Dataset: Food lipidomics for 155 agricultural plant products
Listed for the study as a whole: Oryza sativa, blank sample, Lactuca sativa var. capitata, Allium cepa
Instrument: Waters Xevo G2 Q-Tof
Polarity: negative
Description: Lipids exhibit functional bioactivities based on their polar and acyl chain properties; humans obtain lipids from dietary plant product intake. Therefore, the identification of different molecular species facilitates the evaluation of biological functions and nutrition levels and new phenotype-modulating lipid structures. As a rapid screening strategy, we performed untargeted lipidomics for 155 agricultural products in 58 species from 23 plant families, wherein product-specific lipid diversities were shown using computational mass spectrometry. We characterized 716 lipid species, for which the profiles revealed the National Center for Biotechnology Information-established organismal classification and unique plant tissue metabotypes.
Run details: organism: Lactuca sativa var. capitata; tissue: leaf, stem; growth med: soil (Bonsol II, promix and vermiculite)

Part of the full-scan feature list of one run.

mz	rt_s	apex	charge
613.236	95	3.3e2	-
603.196	95	3.0e2	-
483.277	95	2.2e2	-
1064.617	95	2.0e2	-
602.191	95	1.8e2	-
598.319	97	6.8e2	-
666.053	97	3.6e2	-
187.863	98	4.5e2	-
106.044	98	2.2e2	-
142.881	98	1.6e2	-
565.328	99	2.6e2	-
197.809	99	3.2e2	-
409.292	99	3.3e2	-
337.207	99	3.2e2	-
141.870	100	3.7e2	-
168.889	100	3.0e2	-
320.717	100	2.6e2	-
564.330	100	5.3e2	-
143.867	100	2.2e2	-
666.061	100	2.4e2	-
180.924	100	2.2e2	-
195.809	100	5.3e2	-
134.039	100	3.1e2	-
478.280	100	1.6e2	-
219.845	101	4.2e2	-
322.715	101	3.3e2	-
407.283	101	1.9e2	-
483.274	101	3.3e2	-
695.463	101	3.0e2	-
197.806	101	6.6e2	-
504.314	102	2.6e2	-
134.868	102	2.3e2	-
178.977	102	1.8e2	-
253.000	102	1.7e2	-
320.721	102	1.7e2	-
182.924	102	1.6e2	-
565.335	102	3.5e2	-
693.451	102	2.2e2	-
168.884	102	1.7e2	-
141.865	102	2.6e2	-
